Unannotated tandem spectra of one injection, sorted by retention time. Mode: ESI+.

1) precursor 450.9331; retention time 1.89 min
strong (>30%): 439.4261 430.4180
medium (5-30%): 449.0241 448.4338 440.4265 439.9335 415.4269 414.7894 411.7940 401.8479 369.8920 339.1228 333.9401 329.8697 323.0597 320.0851 310.9297 301.9240 257.9407 238.1352 216.0002 209.9576 182.0445 171.0605 166.8625 116.9878 98.9765 92.0705

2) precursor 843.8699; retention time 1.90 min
strong (>30%): 843.8699 840.8625
medium (5-30%): 841.8665 841.3647 693.9835 602.9116 576.8679
weak (<5%): 841.4771 822.8729 821.8812 804.8836 803.8867 776.9057 748.9140 728.8101 652.7950 614.8919 603.9152 568.0754 542.8926 528.8755 504.8726 502.8241 501.8997 449.0203 411.8307 377.0017 321.1077

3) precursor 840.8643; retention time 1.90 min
strong (>30%): 840.8613 821.8907 602.9188 528.8706
medium (5-30%): 804.8777 803.8577 730.8261 693.9698 626.7737 576.8612 575.9344 560.8937 558.8512 548.0678 542.8903 520.8246 500.8793 481.9628 469.8318 449.0201 412.8399 375.9879 374.9830 321.1102 216.1547 215.1400 204.0495 174.0118

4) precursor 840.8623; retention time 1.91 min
strong (>30%): 840.8644 821.8875 602.9124 528.8725
medium (5-30%): 822.8826 804.8677 803.8702 730.8270 656.7858 626.7682 576.8569 560.8977 558.8625 548.0443 526.0633 502.8344 484.8259 435.0043 411.8390 374.9879 184.9322
weak (<5%): 728.8069 546.9660 542.8870 466.8049 441.8046 321.1128 215.1461

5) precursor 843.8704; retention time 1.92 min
strong (>30%): 843.8666 840.8600
medium (5-30%): 841.3708 693.9809 602.9089 528.8788
weak (<5%): 842.3537 841.8599 822.9008 821.8775 803.8641 728.8085 619.9307 603.9173 566.0681 558.8506 549.0588 542.8842 510.8621 501.8547 455.8184 411.8336 375.9832 374.9810 324.9271 323.9163 321.1098 284.9424

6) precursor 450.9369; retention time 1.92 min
strong (>30%): 439.4252
medium (5-30%): 448.4285 439.9319 430.4572 430.4200 430.3876 385.7992 375.9770 370.2062 331.9982 314.9549 310.9335 301.9250 293.9513 292.9229 274.9892 273.9076 235.0159 166.8674 98.9735
weak (<5%): 366.1743 358.9583 324.1207 218.9605 173.1256 156.0161 135.1606 93.0741

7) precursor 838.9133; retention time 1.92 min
strong (>30%): 822.8976 821.8919 803.8685 656.7835 602.9106 542.8881 528.8793 449.0248 374.9822 215.1384
medium (5-30%): 805.8602 804.8945 730.8288 693.9562 603.9126 576.8570 575.9193 560.8939 558.8563 525.4758 511.8788 500.8811 484.8186 451.8300 411.8383 321.1137 301.9318 116.0705

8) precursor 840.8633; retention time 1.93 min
strong (>30%): 840.8594 821.8904 803.8745 602.9153 528.8741 374.9871
medium (5-30%): 822.8958 804.8798 675.9670 603.9184 576.8635 575.9156 560.8945 558.8529 548.0568 542.8944 520.8402 500.8762 485.8059 466.8095 449.0170 411.8353 402.9763 375.9785 357.9505 321.1119 229.0587 216.0213

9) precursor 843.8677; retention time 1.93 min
strong (>30%): 843.8660 840.8633
medium (5-30%): 841.3675 803.8893 693.9554 602.9109 558.8514 542.8958 528.8766 520.8379
weak (<5%): 842.3596 841.8641 821.9062 804.8706 577.8730 566.0720 560.9006 548.0540 529.8820 502.8902 502.8214 449.0288 411.8322 374.9819 355.8444 328.9545 229.0604 166.8656

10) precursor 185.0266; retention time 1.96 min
strong (>30%): 185.0250 125.0036
medium (5-30%): 168.1015 159.9698 139.0232 130.0883 127.0202 118.9416 116.9721 111.0414 97.9700 90.9462 84.0788 81.0359

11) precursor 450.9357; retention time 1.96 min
strong (>30%): 439.4285
medium (5-30%): 450.9351 439.9227 430.4172 376.9670 375.9695 366.9635 355.8439 338.9494 327.9028 316.9575 310.9299 301.9247 292.9242 285.9327 275.9428 264.9117 204.9804 204.0591 166.8653 130.0180 92.0700
weak (<5%): 448.4274 437.8364 402.9893 286.9224 282.9142 182.0841

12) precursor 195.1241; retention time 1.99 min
strong (>30%): 133.0857 89.0587
medium (5-30%): 188.9886 179.0714 177.1040 175.1086 163.0349 159.0807 158.0935 151.0927 137.0644 135.0414 134.0871 133.8685 132.0092 131.0636 120.9156 114.0500 102.0533 95.0584 87.1005 86.0957 84.0786

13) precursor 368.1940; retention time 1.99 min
strong (>30%): 368.1918 195.1145
medium (5-30%): 353.2092 321.1798 320.1743 314.1195 308.1661 307.1594 306.1496 254.1602 247.9428 204.8001 187.1463 167.1172 143.0291 127.0367 122.0960 122.0614 118.0852
weak (<5%): 337.1832 317.0220 307.1360 298.9793 294.1412 196.1189 194.1021 166.0956 144.0639

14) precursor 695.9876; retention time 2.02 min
strong (>30%): 695.9941 678.9800 677.9766 466.0453 374.9868
medium (5-30%): 680.0281 653.9813 621.9434 604.9308 601.2270 569.1049 544.9154 530.8912 518.5093 500.8761 498.9003 477.0266 450.0285 435.0045 416.9881 402.9667 375.9907 343.9569 340.1485 325.9341 323.1145 284.9259 249.0821

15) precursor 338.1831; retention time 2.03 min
strong (>30%): 338.1810 195.1124
medium (5-30%): 331.1763 322.9925 321.1516 310.1697 279.1880 261.1353 235.1435 230.1135 206.9960 206.0680 197.1160 167.1180 155.1167 152.0827 131.0911
weak (<5%): 320.1771 309.1580 223.0696 214.0195 186.0826 178.0731 169.9061 159.1120 154.0790 144.0713 125.0733

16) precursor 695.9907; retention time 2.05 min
strong (>30%): 695.9911 677.9773
medium (5-30%): 678.9849 653.9790 569.0850 568.0904 530.8888 527.0761 500.8792 477.0124 466.0482 450.0285 435.0007 416.9958 402.9787 375.9889 374.9840 340.1514 323.1229 249.0873
weak (<5%): 604.9264 501.8595 451.0308 314.9640 305.9320 299.9516 283.9223 250.0910

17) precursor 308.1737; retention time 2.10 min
strong (>30%): 308.1693 306.1820 288.1695 195.1142 149.1076
medium (5-30%): 289.1727 196.1127 167.1130 150.1141
weak (<5%): 293.1917 287.2392 270.1580 244.1461 239.1116 238.1227 229.1337 214.1125 211.1161 208.8755 199.1087 192.8798 184.1178 183.1106 166.0921 134.0732 131.0467 120.8418 106.0590

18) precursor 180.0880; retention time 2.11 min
strong (>30%): 180.0892
medium (5-30%): 158.0682 140.1029 139.0990 136.0763 136.0514 131.0576 129.0446 99.0917 95.0431 94.0398 88.0179 87.1024 86.0947
weak (<5%): 165.0629 163.1462

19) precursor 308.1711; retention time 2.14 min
strong (>30%): 308.1711 195.1118
medium (5-30%): 306.1826 196.1224 167.1187 149.1045 125.0696
weak (<5%): 300.0320 293.1424 292.0908 290.1665 288.1661 280.1794 270.1430 244.1706 184.1164 182.0813 168.1309 167.0857 165.0521 155.0832 154.0727 152.1058 151.0923 150.1094 136.0687 126.0730 122.0590

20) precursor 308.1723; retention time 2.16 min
strong (>30%): 308.1711 195.1121
medium (5-30%): 306.1877 167.1208 125.0708
weak (<5%): 306.1060 297.0020 291.0905 284.1486 279.0851 266.9728 263.0820 262.0038 242.0315 238.1196 218.8697 209.0839 196.1186 194.1301 193.0802 186.0721 179.0521 175.1075 172.0288 166.1009 159.0934 149.1050 114.0232

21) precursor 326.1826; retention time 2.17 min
strong (>30%): 326.1822 195.1131
medium (5-30%): 238.1202 212.1383 196.1206 167.1161 125.0716
weak (<5%): 309.9760 308.1689 294.1575 291.1041 264.1675 263.1378 225.9263 223.1013 196.0927 179.0220 162.0854 139.0844 138.0893 131.0900 127.0397 126.0555 122.0952 117.1037 117.0738 116.0697 100.0183

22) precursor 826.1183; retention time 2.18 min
strong (>30%): 622.0289
medium (5-30%): 623.0328 540.0048 205.0972 188.0701
weak (<5%): 624.0329 558.0189 206.1032 189.0742 146.0600

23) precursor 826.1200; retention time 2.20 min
strong (>30%): 622.0294
medium (5-30%): 623.0313 205.0977 188.0706 146.0612
weak (<5%): 624.0245 558.0146 540.0013 477.9892 455.9812 413.9816 393.9768 331.9523 206.1022

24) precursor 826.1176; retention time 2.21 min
strong (>30%): 622.0287
medium (5-30%): 623.0297 539.9979 205.0965 188.0698
weak (<5%): 558.0197 206.0999

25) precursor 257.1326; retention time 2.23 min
strong (>30%): 86.0598
medium (5-30%): 239.1513 212.0766
weak (<5%): 242.0222 235.1673 235.1178 230.1540 223.1182 214.0811 209.1263 201.0580 199.1171 177.1103 170.0522 165.0883 164.1437 164.0702 160.9289 157.0350 126.0944 119.0306 105.0050 87.0586 87.0320

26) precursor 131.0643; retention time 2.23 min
strong (>30%): 131.0623
medium (5-30%): 117.0579 97.0063 86.0949

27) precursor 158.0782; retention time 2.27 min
strong (>30%): 131.0635 94.0411
medium (5-30%): 139.1000 126.0135 125.0062
weak (<5%): 158.0769 136.0511 133.0616 132.0651 132.0442 127.0479 105.0402 96.0565 95.0458

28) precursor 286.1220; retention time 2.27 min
strong (>30%): 241.0632 115.0495
medium (5-30%): 286.1217 284.1952 242.0703 239.1502 159.0241 127.0212 125.0260 116.0699 116.0547 88.0220
weak (<5%): 270.1240 268.1243 253.0836 231.1196 223.0919 187.1454 178.9669 171.1546 149.0672 143.1102 138.0887 125.0048 111.0757 110.0711 87.0571 81.0342

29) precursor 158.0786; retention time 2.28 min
strong (>30%): 131.0637 94.0411
medium (5-30%): 139.0989 125.0054
weak (<5%): 158.0780 136.0491 132.0659 130.0555 127.0475 126.0137 105.0406 100.0209 96.0567 95.0453

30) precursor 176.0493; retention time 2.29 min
strong (>30%): 176.0491 130.0576 102.0544 102.0359
medium (5-30%): 152.0988 143.0875 141.0962 130.1190 129.0510 115.0315 95.0844 85.0453

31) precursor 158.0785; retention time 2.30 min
strong (>30%): 131.0637 94.0411
medium (5-30%): 139.0991
weak (<5%): 158.0792 136.0494 132.0676 130.0554 127.0476 126.0129 125.0045 105.0401 96.0563 95.0453

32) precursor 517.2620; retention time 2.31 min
strong (>30%): 517.2656 402.1978 384.1869 303.1259 285.1202
medium (5-30%): 475.0922 447.1101 404.2050 403.2062 403.1609 401.2227 385.2030 374.2059 339.1615 313.1821 304.1387 299.0165 259.1056 258.1342 257.1221 240.1021 213.9366 202.0841 184.0711 173.1293 171.0786 157.0616 153.1028

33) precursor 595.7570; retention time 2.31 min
strong (>30%): 534.2810 274.0929
medium (5-30%): 536.3119 535.2798 529.2869 515.2272 495.1761 422.0038 369.6816 369.1907 306.1689 298.1383 292.1051 275.0976 256.0840 214.0702 204.0882 201.1230 198.0547 197.0477 189.0846 186.0743 179.0349 168.0324 167.0364 138.0552 121.0307 116.0741

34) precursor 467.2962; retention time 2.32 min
strong (>30%): 229.1555
medium (5-30%): 230.1582 116.0695 86.0942
weak (<5%): 467.2897 465.1819 450.1796 445.2604 435.0332 424.7070 421.1510 413.1151 412.1674 383.1542 380.0772 374.6907 329.1441 231.1556 208.9653 207.0717 193.0566 156.0640 129.0683 129.0482 128.0699 123.0700 118.0889 118.0725

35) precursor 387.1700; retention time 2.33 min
strong (>30%): 315.1497
medium (5-30%): 316.1546 279.1173 270.0924 263.1384 230.0599 224.0972 202.0831 176.0477 170.0654 159.0574 138.0931 130.0554 125.0053
weak (<5%): 369.1543 354.6549 326.1206 322.1569 317.1476 271.0960 264.1440 248.0665 247.1154 230.1432 203.0869 177.1001 144.0768 141.0462

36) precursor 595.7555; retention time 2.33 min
strong (>30%): 534.2747 495.1839 274.0930 186.0709
medium (5-30%): 535.2882 528.3170 518.9691 496.1852 453.2110 400.1936 366.1374 320.1661 312.1940 306.1592 292.1057 275.1030 229.1189 228.1011 219.1325 217.1162 204.0876 201.1229 197.0432 189.0897 185.0048 183.0575 122.0309 116.0723

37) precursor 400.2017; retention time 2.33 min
strong (>30%): 400.1979 327.1472 188.0481 156.0784 138.0901
medium (5-30%): 393.7047 376.0051 373.1999 346.9919 328.1504 303.9497 282.0932 279.1164 235.0952 190.1100 189.0470 185.0903 184.1515 181.1033 180.0127 144.0726 139.1033 137.0816 125.0041 124.0759 109.0624 101.0757 88.0380

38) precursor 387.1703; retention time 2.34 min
strong (>30%): 315.1486
medium (5-30%): 387.1707 369.1618 316.1509 270.0911 176.0499 130.0567 125.0053
weak (<5%): 317.1425 296.1143 271.0990 263.1400 230.0566 224.0990 177.0523 170.0628 153.0357 144.0782 138.0914 124.0757

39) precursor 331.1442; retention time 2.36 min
strong (>30%): 270.0929 176.0480 130.0573 125.0034 124.0751
medium (5-30%): 331.1471 271.0927 241.1031 225.0957 221.0947 194.0601 192.1214 186.9291 177.0958 177.0499 175.0914 170.0616 165.1031 158.0579 157.0750 156.0746 153.0365 137.8669 132.0502 117.0497 102.0381 98.0831 84.0813

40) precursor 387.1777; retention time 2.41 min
strong (>30%): 315.1490 176.0489
medium (5-30%): 387.1753 369.1578 316.1501 279.1184 270.0921 263.1377 224.0967 144.0755 138.0925 130.0554 125.0043 98.0843
weak (<5%): 324.1081 322.1550 317.1481 253.1003 248.0716 230.0598 223.0898 198.0894 177.0488 170.0625 164.0962 159.0594 153.0362 124.0728

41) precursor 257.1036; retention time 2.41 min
strong (>30%): 257.1041 183.0536
medium (5-30%): 244.0615 240.0724 239.1508 229.1113 221.0306 209.1049 207.1165 185.0741 184.0560 184.0315 172.0882 158.0799 146.0768 146.0602 145.0765 144.0643 130.0444 89.0563
weak (<5%): 194.9475 153.0456 141.1013 136.0769 132.0792 127.0260 116.0720 86.0951

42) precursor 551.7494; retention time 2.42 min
strong (>30%): 446.2593 292.1034 274.0924
medium (5-30%): 495.1878 471.2369 448.2559 447.2611 376.1099 366.1360 333.1775 329.1854 295.1408 293.1054 275.0952 229.1364 228.1323 223.0890 220.1391 219.1360 214.0719 204.0854 197.0394 196.0574 186.0741 168.0653 167.0331 138.0516 86.0954

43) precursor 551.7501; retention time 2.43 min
strong (>30%): 449.2046 446.2554 274.0898 204.0870
medium (5-30%): 495.1826 488.2487 450.2053 415.1531 334.1443 316.1469 312.1680 292.1028 292.0392 275.0952 232.0785 228.1266 219.1314 197.0471 186.0744 179.0297 175.1053 168.0690 167.0365 158.0462 144.0664 136.0393 121.0284 104.0525

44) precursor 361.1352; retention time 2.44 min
strong (>30%): 189.0269 155.0381
medium (5-30%): 259.0809 138.0126 137.0834 113.0175
weak (<5%): 361.1334 321.0262 285.0947 223.0907 215.0409 198.0121 177.0527 176.0482 157.0557 156.0476 147.0032

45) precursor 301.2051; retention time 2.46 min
strong (>30%): 283.1750
medium (5-30%): 284.1794 177.1118 133.0854 89.0594
weak (<5%): 285.1825 239.1499 195.1220

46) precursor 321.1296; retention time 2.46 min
strong (>30%): 319.1355
medium (5-30%): 321.1307 261.1320

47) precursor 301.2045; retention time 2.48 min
strong (>30%): 283.1750
medium (5-30%): 284.1778 177.1116 133.0866 89.0589
weak (<5%): 285.1797 239.1495 195.1224

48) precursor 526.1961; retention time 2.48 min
strong (>30%): 526.1936
medium (5-30%): 523.1743 509.1711 508.1879 498.2029 491.1878 490.1778 482.1695 426.1492 425.1422 407.1328 362.1245 361.1187 334.0598 293.1017 290.0839 278.0874 258.1128 241.1176 240.1005 235.1158 223.0862 222.0861 213.0824 206.0668 170.0418 146.0232 120.0829

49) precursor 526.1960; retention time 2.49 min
strong (>30%): 526.1970 508.1842
medium (5-30%): 509.1894 498.1942 490.1911 481.1821 480.1853 379.1339 361.1210 298.0946 278.0818 260.0677 258.1051 240.0992 222.0836 171.0748 146.0254 120.0822
weak (<5%): 524.1677 523.2350 508.1076 499.2010 491.1821 477.2105 292.1019 215.0476 213.0922 191.0514

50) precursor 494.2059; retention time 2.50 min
strong (>30%): 494.2078 449.1541 355.1088
medium (5-30%): 485.1602 483.2399 402.1436 370.1799 360.1522 359.1181 357.1594 343.1494 329.1913 329.0916 327.1397 326.1226 310.1180 309.1140 308.1008 264.1115 252.1300 234.1020 220.0862 190.0875 155.0380 153.0349 125.0050 110.0955 96.0673

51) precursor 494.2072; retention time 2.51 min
strong (>30%): 494.2072 449.1466 403.1647 309.1160
medium (5-30%): 454.7152 451.1528 370.1918 370.1702 356.1895 356.0930 355.1112 327.1143 311.0699 310.1420 297.1227 279.0705 277.1438 256.1172 235.1473 234.1003 226.1167 210.1322 207.0566 194.0820 189.0621 186.0736 139.0968 125.0054

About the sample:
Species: Homo sapiens
Instrument: maXis
Study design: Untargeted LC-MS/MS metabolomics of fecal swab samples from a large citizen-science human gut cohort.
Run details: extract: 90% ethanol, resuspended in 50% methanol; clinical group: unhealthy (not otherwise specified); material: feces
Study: AmericanGut3K dataset
Tags: Fecal
